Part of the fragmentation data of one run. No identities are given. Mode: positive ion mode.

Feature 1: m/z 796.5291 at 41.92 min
184.074; 999,
728.521; 954,
729.525; 637,
669.446; 258,
146.982; 207,
545.452; 126,
730.527; 121,
670.454; 109,
226.950; 98,
671.468; 87

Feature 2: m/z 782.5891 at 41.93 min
184.073; 999,
146.981; 371,
599.497; 244,
723.503; 116,
185.078; 114,
714.539; 108,
226.953; 97,
728.524; 93,
724.497; 91,
729.543; 76

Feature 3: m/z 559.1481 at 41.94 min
158.964; 999,
271.147; 769,
556.392; 717,
104.108; 666,
223.066; 589,
225.069; 589,
293.140; 564,
154.903; 538,
168.058; 538,
350.289; 538

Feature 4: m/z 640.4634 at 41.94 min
226.956; 999,
231.189; 961,
313.286; 922,
575.351; 845,
291.217; 807,
637.471; 807,
307.252; 768,
505.989; 768,
602.478; 768,
638.463; 768

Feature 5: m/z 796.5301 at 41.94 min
184.074; 999,
728.519; 873,
729.528; 454,
146.981; 199,
730.521; 177,
669.451; 146,
545.459; 81,
185.077; 75,
164.007; 66,
546.440; 56

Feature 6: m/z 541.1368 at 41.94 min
539.357; 999,
147.069; 925,
373.093; 925,
302.057; 888,
357.075; 888,
239.094; 814,
397.242; 814,
129.987; 777,
223.055; 777,
361.038; 777

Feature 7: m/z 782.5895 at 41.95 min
184.073; 999,
146.981; 196,
723.507; 124,
599.512; 98,
362.923; 96,
389.310; 88,
728.518; 74,
600.504; 71,
226.953; 69,
714.544; 69

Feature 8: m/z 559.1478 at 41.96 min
226.956; 999,
352.231; 738,
557.386; 738,
299.258; 714,
105.110; 666,
358.151; 642,
171.120; 595,
502.373; 595,
557.143; 595,
279.161; 571

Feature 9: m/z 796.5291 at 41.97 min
728.520; 999,
184.073; 864,
729.523; 471,
146.979; 250,
669.440; 195,
730.522; 133,
670.454; 123,
487.218; 106,
226.953; 96,
185.083; 84

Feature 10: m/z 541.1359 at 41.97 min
200.955; 999,
539.331; 838,
490.035; 806,
372.364; 774,
270.274; 742,
477.321; 742,
227.035; 709,
298.945; 709,
94.071; 677,
539.428; 677

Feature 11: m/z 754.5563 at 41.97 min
146.983; 999,
695.461; 617,
697.473; 259,
571.463; 257,
572.476; 213,
728.521; 213,
361.275; 207,
184.074; 202,
387.288; 175,
390.278; 153

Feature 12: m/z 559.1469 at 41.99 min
271.148; 999,
357.144; 947,
352.230; 868,
132.986; 736,
218.976; 683,
287.197; 683,
557.158; 683,
501.282; 657,
84.941; 631,
95.082; 631

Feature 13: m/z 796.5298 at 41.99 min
728.518; 999,
184.074; 817,
729.521; 383,
146.982; 350,
669.441; 317,
670.447; 144,
545.443; 95,
185.076; 87,
226.951; 85,
164.010; 64

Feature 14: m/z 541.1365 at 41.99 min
539.423; 999,
158.958; 833,
139.037; 800,
134.998; 733,
295.159; 733,
283.044; 700,
521.376; 666,
359.023; 633,
391.371; 633,
502.355; 633

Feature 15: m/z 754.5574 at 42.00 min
146.981; 999,
184.075; 284,
697.474; 284,
695.469; 252,
573.482; 250,
361.279; 243,
571.467; 209,
549.484; 177,
226.952; 160,
696.467; 147

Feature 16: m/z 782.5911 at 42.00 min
184.073; 999,
146.982; 453,
723.491; 190,
599.504; 182,
728.513; 141,
600.504; 124,
362.927; 116,
185.072; 111,
226.953; 105,
656.473; 92

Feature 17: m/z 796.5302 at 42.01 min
728.518; 999,
184.073; 771,
729.523; 421,
669.440; 213,
146.982; 135,
185.076; 99,
794.607; 96,
730.531; 92,
545.454; 85,
670.454; 67

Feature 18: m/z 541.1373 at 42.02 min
539.429; 999,
301.067; 622,
240.186; 599,
359.185; 533,
372.375; 533,
436.342; 511,
538.871; 511,
146.978; 466,
135.000; 444,
226.949; 444

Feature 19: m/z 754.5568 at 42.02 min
146.981; 999,
695.463; 704,
571.475; 427,
184.074; 394,
361.272; 301,
572.474; 238,
362.279; 223,
728.524; 220,
697.475; 217,
696.471; 190

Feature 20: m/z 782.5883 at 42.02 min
184.073; 999,
723.489; 276,
146.981; 247,
599.497; 152,
430.909; 98,
226.950; 66,
389.308; 66,
724.487; 64,
362.927; 63,
669.442; 63

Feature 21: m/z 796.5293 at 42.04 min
728.519; 999,
184.073; 982,
729.522; 428,
146.981; 245,
669.444; 214,
730.529; 164,
545.456; 95,
362.931; 92,
794.606; 86,
226.950; 82

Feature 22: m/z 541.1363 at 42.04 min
539.358; 999,
135.007; 961,
250.267; 961,
227.042; 884,
261.107; 884,
539.422; 884,
129.986; 846,
329.166; 846,
145.099; 769,
538.407; 769

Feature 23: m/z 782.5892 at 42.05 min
184.074; 999,
146.983; 382,
723.495; 228,
728.517; 225,
599.502; 159,
729.526; 141,
362.929; 115,
389.309; 115,
545.468; 104,
724.494; 86

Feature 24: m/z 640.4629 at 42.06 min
214.160; 999,
569.377; 962,
351.228; 814,
222.082; 777,
391.305; 777,
300.166; 740,
513.381; 740,
638.620; 740,
158.967; 703,
216.871; 703

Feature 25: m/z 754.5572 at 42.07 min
146.982; 999,
695.464; 458,
571.470; 400,
572.467; 297,
696.471; 277,
184.073; 268,
697.481; 206,
361.275; 181,
362.271; 163,
573.486; 141

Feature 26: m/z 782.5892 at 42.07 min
184.075; 999,
146.983; 351,
723.496; 261,
599.496; 171,
728.516; 166,
714.527; 124,
601.505; 83,
185.081; 79,
600.494; 77,
669.450; 77

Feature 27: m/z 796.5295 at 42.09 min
184.073; 999,
728.517; 776,
729.526; 349,
669.446; 297,
730.534; 174,
146.983; 167,
794.607; 109,
670.446; 86,
671.450; 77,
185.074; 72

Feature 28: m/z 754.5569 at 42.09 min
146.981; 999,
572.472; 246,
695.464; 240,
696.464; 232,
571.473; 213,
184.071; 180,
697.475; 168,
549.484; 159,
387.290; 149,
361.271; 139

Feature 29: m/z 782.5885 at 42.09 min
184.074; 999,
146.982; 257,
185.076; 144,
599.506; 133,
724.502; 128,
723.494; 120,
714.540; 111,
728.539; 102,
600.499; 83,
498.889; 81

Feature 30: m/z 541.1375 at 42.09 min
355.153; 999,
195.010; 915,
146.985; 874,
209.125; 874,
303.222; 874,
312.294; 874,
507.385; 832,
146.000; 791,
510.484; 791,
539.423; 791

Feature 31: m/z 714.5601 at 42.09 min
184.074; 999,
655.465; 485,
146.983; 245,
509.488; 222,
226.950; 215,
656.466; 212,
362.921; 128,
158.963; 123,
510.500; 107,
164.005; 92

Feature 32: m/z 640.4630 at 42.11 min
243.181; 999,
137.008; 856,
214.148; 856,
239.118; 856,
450.470; 821,
137.119; 785,
119.080; 714,
210.112; 714,
449.176; 714,
404.198; 678

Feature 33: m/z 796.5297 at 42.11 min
728.518; 999,
184.074; 966,
729.526; 519,
669.445; 202,
545.453; 163,
146.981; 137,
670.447; 130,
164.009; 96,
226.950; 85,
186.075; 75

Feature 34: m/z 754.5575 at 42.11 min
146.982; 999,
695.464; 449,
571.470; 272,
184.074; 204,
361.272; 153,
549.487; 153,
696.470; 151,
573.486; 117,
697.475; 112,
362.273; 105

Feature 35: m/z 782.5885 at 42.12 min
184.073; 999,
146.982; 625,
723.490; 283,
599.502; 266,
724.499; 151,
600.501; 144,
715.547; 124,
226.949; 110,
728.520; 108,
158.962; 97

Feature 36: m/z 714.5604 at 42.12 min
184.073; 999,
146.982; 395,
656.472; 281,
509.491; 239,
226.950; 215,
655.463; 206,
185.078; 141,
524.486; 99,
86.095; 84,
362.930; 84

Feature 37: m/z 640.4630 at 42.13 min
173.150; 999,
637.423; 972,
421.291; 683,
618.472; 683,
411.276; 631,
351.228; 605,
423.166; 605,
226.951; 578,
337.105; 552,
622.334; 552

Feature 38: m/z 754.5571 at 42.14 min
146.982; 999,
571.466; 416,
695.459; 357,
184.073; 298,
572.479; 234,
549.486; 175,
696.470; 168,
361.274; 163,
388.301; 127,
363.287; 121

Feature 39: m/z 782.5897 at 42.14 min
184.074; 999,
146.983; 494,
599.507; 402,
226.950; 267,
723.489; 225,
724.492; 159,
389.305; 153,
728.522; 132,
729.531; 130,
362.926; 124

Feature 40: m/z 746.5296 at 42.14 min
184.074; 999,
164.008; 634,
605.551; 470,
703.455; 339,
361.277; 232,
387.289; 220,
704.468; 218,
162.955; 215,
120.965; 213,
606.556; 201

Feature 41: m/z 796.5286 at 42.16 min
728.520; 999,
184.074; 930,
729.522; 603,
669.446; 413,
730.526; 201,
146.983; 166,
670.454; 163,
523.473; 124,
794.523; 94,
164.006; 92

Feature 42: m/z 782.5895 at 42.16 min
184.074; 999,
146.983; 279,
723.497; 226,
724.503; 151,
714.542; 120,
389.308; 114,
599.498; 98,
185.071; 90,
390.311; 90,
577.539; 80

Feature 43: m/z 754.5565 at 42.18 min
146.982; 999,
571.471; 885,
695.465; 639,
696.467; 290,
572.475; 262,
697.475; 239,
184.073; 232,
549.488; 155,
573.478; 144,
500.313; 130

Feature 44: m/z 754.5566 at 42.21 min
146.982; 999,
695.462; 445,
571.472; 350,
696.462; 250,
184.073; 180,
697.467; 159,
361.279; 137,
362.280; 120,
572.477; 113,
698.478; 99

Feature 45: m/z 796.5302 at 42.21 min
728.519; 999,
184.073; 989,
729.525; 422,
146.983; 248,
669.455; 220,
670.446; 108,
164.004; 104,
730.531; 102,
226.951; 72,
793.571; 68

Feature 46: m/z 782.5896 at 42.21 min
184.074; 999,
146.983; 282,
723.498; 262,
599.503; 188,
600.508; 128,
714.538; 110,
724.499; 108,
729.535; 108,
226.955; 100,
669.449; 100

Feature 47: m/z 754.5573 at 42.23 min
146.982; 999,
695.460; 552,
184.072; 351,
571.467; 346,
696.469; 280,
361.272; 181,
697.471; 174,
572.474; 165,
573.477; 137,
147.986; 121

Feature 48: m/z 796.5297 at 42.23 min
184.073; 999,
728.521; 967,
729.524; 370,
669.446; 311,
146.982; 241,
670.451; 179,
730.527; 159,
226.951; 97,
794.510; 82,
185.077; 71

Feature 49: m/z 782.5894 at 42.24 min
184.073; 999,
146.981; 578,
723.494; 318,
599.506; 190,
728.516; 179,
724.496; 157,
226.952; 147,
721.513; 98,
577.513; 90,
389.301; 87

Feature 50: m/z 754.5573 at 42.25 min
146.982; 999,
571.469; 495,
695.459; 495,
572.470; 217,
184.075; 216,
696.463; 216,
549.485; 168,
573.480; 154,
697.479; 131,
387.287; 123

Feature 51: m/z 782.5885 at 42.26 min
184.073; 999,
146.982; 351,
599.507; 207,
723.491; 207,
714.566; 108,
430.914; 96,
185.076; 87,
226.954; 87,
577.514; 87,
389.306; 85

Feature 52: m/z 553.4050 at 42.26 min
313.181; 999,
351.224; 257,
314.182; 199,
550.627; 185,
263.200; 107,
352.233; 98,
315.179; 89,
551.633; 63,
127.141; 46,
377.198; 44

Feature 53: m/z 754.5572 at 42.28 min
146.982; 999,
571.469; 369,
695.466; 287,
572.476; 179,
697.470; 158,
184.073; 154,
696.466; 114,
549.490; 101,
698.506; 87,
361.272; 69

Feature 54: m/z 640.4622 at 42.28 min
226.951; 999,
237.145; 550,
129.988; 510,
552.847; 510,
637.536; 489,
214.160; 469,
391.306; 449,
362.932; 428,
115.113; 408,
243.175; 408

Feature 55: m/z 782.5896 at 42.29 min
184.075; 999,
146.982; 803,
723.496; 278,
728.515; 215,
430.909; 180,
715.543; 180,
714.537; 149,
729.522; 142,
392.292; 136,
441.237; 123

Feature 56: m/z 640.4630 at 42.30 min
465.313; 999,
352.222; 758,
283.258; 723,
311.293; 723,
351.231; 723,
146.990; 689,
283.171; 689,
409.146; 689,
158.962; 654,
289.279; 654

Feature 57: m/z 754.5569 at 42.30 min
146.983; 999,
695.459; 535,
571.466; 382,
696.466; 218,
572.471; 175,
573.489; 164,
184.073; 160,
549.489; 143,
361.270; 110,
389.306; 100

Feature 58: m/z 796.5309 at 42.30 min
184.073; 999,
728.521; 976,
729.523; 439,
669.450; 255,
670.443; 148,
146.980; 145,
730.524; 141,
164.006; 114,
545.452; 94,
226.951; 91

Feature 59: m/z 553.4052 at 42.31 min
313.181; 999,
314.186; 230,
550.629; 155,
351.227; 147,
551.631; 97,
263.196; 54,
315.179; 46,
226.945; 41

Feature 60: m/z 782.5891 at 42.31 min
184.075; 999,
146.981; 281,
723.493; 180,
185.079; 171,
362.923; 147,
226.949; 134,
714.531; 130,
430.913; 115,
599.501; 112,
600.510; 104

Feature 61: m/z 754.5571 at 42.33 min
146.982; 999,
695.464; 629,
571.470; 408,
184.074; 210,
572.469; 159,
728.515; 116,
573.483; 104,
729.542; 92,
387.287; 90,
549.490; 87

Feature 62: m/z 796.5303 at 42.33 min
728.521; 999,
184.075; 692,
729.527; 466,
146.982; 300,
669.445; 196,
185.076; 105,
730.525; 96,
670.448; 86,
226.959; 72,
545.452; 66

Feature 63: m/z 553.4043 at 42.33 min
313.180; 999,
314.184; 351,
550.624; 344,
263.199; 289,
553.399; 265,
551.628; 180,
351.225; 171,
315.174; 137,
264.199; 72,
268.847; 72

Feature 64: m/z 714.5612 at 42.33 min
184.074; 999,
655.468; 576,
146.981; 410,
226.953; 298,
509.492; 162,
362.922; 155,
656.477; 155,
211.207; 126,
255.156; 126,
158.964; 119

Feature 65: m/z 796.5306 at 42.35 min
728.523; 999,
184.073; 716,
729.522; 553,
730.527; 271,
146.982; 245,
669.448; 220,
670.452; 126,
754.534; 114,
545.457; 90,
546.450; 88

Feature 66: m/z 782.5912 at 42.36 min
184.073; 999,
146.982; 657,
723.493; 339,
714.534; 274,
226.952; 260,
362.923; 260,
599.495; 233,
600.512; 178,
669.478; 144,
545.459; 123

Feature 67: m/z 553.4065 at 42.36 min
313.180; 999,
314.184; 280,
315.176; 160,
551.361; 144,
551.628; 142,
550.626; 123,
263.194; 121,
351.225; 97,
385.197; 94,
264.203; 87

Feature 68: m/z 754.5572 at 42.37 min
146.982; 999,
695.465; 394,
571.469; 347,
572.472; 224,
549.485; 219,
696.466; 209,
362.276; 140,
184.073; 111,
387.289; 97,
573.477; 89

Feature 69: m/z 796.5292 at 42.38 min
728.522; 999,
184.073; 860,
729.525; 411,
669.449; 236,
730.520; 147,
146.983; 136,
164.009; 108,
670.446; 97,
794.596; 97,
185.078; 92

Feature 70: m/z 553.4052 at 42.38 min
313.181; 999,
550.625; 191,
314.184; 187,
263.197; 111,
551.639; 84,
315.181; 81,
184.079; 62,
313.085; 44,
523.357; 44

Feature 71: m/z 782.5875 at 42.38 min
184.073; 999,
146.982; 467,
599.507; 219,
728.527; 213,
714.550; 199,
600.503; 188,
723.497; 165,
226.953; 154,
724.495; 125,
430.912; 114

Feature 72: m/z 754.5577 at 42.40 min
146.982; 999,
695.465; 401,
571.469; 320,
572.477; 220,
696.464; 168,
184.073; 160,
697.469; 148,
549.491; 120,
550.484; 94,
361.270; 88

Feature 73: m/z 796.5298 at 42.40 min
728.520; 999,
184.074; 691,
669.442; 405,
729.520; 405,
146.983; 221,
670.448; 115,
730.530; 87,
794.595; 78,
545.451; 73,
185.075; 64

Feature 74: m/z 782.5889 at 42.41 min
184.074; 999,
146.981; 452,
669.442; 258,
723.505; 240,
599.500; 167,
430.916; 149,
389.303; 146,
655.470; 140,
728.511; 131,
714.535; 128

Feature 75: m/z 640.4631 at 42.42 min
226.952; 999,
214.157; 564,
573.263; 564,
637.723; 543,
158.962; 500,
362.925; 500,
186.116; 456,
637.914; 456,
303.281; 434,
391.302; 434

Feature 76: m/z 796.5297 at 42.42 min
728.519; 999,
184.074; 735,
729.520; 435,
146.983; 233,
669.458; 204,
545.451; 120,
730.521; 112,
670.449; 110,
737.543; 78,
430.916; 65

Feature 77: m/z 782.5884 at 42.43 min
184.074; 999,
146.981; 699,
723.491; 275,
226.948; 239,
599.501; 170,
600.500; 148,
714.548; 148,
728.520; 141,
158.963; 127,
670.486; 127

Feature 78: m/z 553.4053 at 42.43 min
313.181; 999,
314.183; 218,
550.629; 171,
551.638; 147,
263.197; 100,
315.181; 47,
226.950; 42

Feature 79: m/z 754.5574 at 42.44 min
146.982; 999,
695.461; 473,
571.466; 393,
696.469; 256,
184.072; 250,
361.269; 212,
572.471; 205,
697.476; 197,
549.485; 127,
164.010; 109

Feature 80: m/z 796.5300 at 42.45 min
728.518; 999,
184.073; 777,
729.524; 290,
146.981; 221,
669.448; 180,
730.525; 120,
545.453; 96,
670.447; 88,
185.077; 73,
226.948; 57

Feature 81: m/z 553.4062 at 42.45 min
313.180; 999,
314.181; 296,
551.633; 127,
263.197; 102,
550.633; 94,
271.287; 60,
198.972; 52,
316.234; 52,
316.186; 50,
485.284; 46

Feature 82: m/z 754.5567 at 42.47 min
146.982; 999,
695.461; 615,
571.471; 577,
696.467; 357,
572.471; 190,
184.074; 163,
549.485; 159,
573.482; 147,
361.271; 100,
362.282; 99

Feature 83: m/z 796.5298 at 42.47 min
728.519; 999,
184.074; 775,
729.524; 397,
669.445; 330,
146.982; 191,
730.529; 129,
670.445; 92,
545.459; 80,
185.079; 78,
164.005; 71

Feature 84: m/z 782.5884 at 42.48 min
184.073; 999,
146.981; 231,
728.522; 215,
185.075; 136,
599.497; 120,
724.494; 111,
389.299; 100,
714.541; 100,
721.471; 97,
723.488; 95

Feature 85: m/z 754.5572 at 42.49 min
146.982; 999,
695.463; 924,
571.469; 676,
184.073; 385,
696.459; 260,
572.471; 228,
697.473; 178,
573.484; 140,
361.274; 125,
549.484; 99

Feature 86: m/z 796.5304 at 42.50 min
728.516; 999,
184.073; 643,
729.525; 370,
669.449; 259,
545.456; 108,
670.453; 100,
146.981; 85,
730.526; 81,
164.009; 76,
185.076; 67

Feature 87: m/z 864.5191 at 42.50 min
728.519; 999,
729.521; 471,
226.950; 305,
730.524; 182,
754.549; 132,
221.164; 120,
669.438; 120,
463.868; 111,
795.572; 111,
796.535; 111

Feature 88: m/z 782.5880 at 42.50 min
184.074; 999,
146.981; 524,
723.490; 267,
724.501; 197,
226.951; 185,
599.492; 131,
728.516; 122,
714.528; 99,
715.558; 81,
655.472; 79

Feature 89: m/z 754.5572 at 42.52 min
146.982; 999,
571.468; 485,
695.460; 450,
696.467; 228,
549.487; 204,
572.471; 199,
697.470; 157,
184.074; 137,
573.478; 95,
387.286; 74

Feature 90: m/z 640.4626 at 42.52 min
371.220; 999,
391.314; 594,
132.052; 567,
637.423; 567,
135.004; 540,
411.925; 540,
437.180; 540,
158.959; 513,
227.953; 513,
232.133; 513

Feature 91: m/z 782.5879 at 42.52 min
184.074; 999,
146.983; 420,
723.495; 349,
362.924; 274,
725.495; 260,
728.514; 260,
389.303; 164,
599.502; 158,
754.565; 146,
577.528; 137

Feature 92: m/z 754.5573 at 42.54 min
146.982; 999,
695.459; 550,
571.467; 491,
696.465; 315,
572.473; 193,
184.073; 186,
549.486; 183,
697.465; 124,
362.281; 107,
550.491; 68

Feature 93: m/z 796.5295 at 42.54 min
728.519; 999,
184.074; 992,
729.525; 516,
669.448; 219,
146.982; 217,
730.524; 148,
670.448; 130,
226.952; 99,
571.470; 86,
545.451; 83

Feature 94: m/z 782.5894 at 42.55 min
184.073; 999,
146.982; 493,
362.928; 278,
226.953; 261,
430.918; 238,
714.532; 225,
185.074; 198,
599.494; 198,
728.520; 181,
723.494; 161

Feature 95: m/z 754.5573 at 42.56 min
146.982; 999,
571.469; 652,
695.461; 503,
696.465; 334,
184.073; 234,
572.473; 181,
697.469; 119,
549.488; 100,
550.487; 82,
164.993; 74

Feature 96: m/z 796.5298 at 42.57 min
728.518; 999,
184.074; 744,
729.523; 378,
669.444; 197,
146.980; 170,
730.529; 127,
185.075; 119,
545.455; 78,
670.446; 71,
794.514; 66

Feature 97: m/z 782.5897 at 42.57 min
184.073; 999,
146.982; 438,
226.950; 292,
599.505; 221,
728.517; 176,
715.541; 149,
390.317; 143,
714.548; 140,
545.459; 137,
597.488; 134

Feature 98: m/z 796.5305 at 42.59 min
728.521; 999,
184.073; 725,
729.522; 484,
669.448; 263,
146.982; 196,
545.449; 162,
730.530; 122,
226.951; 88,
523.464; 84,
164.008; 76

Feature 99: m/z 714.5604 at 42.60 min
184.073; 999,
146.982; 393,
655.466; 347,
226.951; 319,
656.464; 183,
509.490; 176,
362.920; 160,
185.079; 118,
430.912; 97,
669.444; 90

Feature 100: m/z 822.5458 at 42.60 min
184.073; 999,
754.530; 858,
755.543; 410,
695.461; 212,
756.550; 180,
146.980; 176,
362.923; 162,
572.483; 134,
696.463; 134,
757.525; 117

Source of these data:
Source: Homo sapiens
MS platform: maXis
Method: maXis instrument, HPLC
Material: sputum
Clinical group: cystic fibrosis
Title: CF sputum HPLC CF v non-CF maxis
Accession: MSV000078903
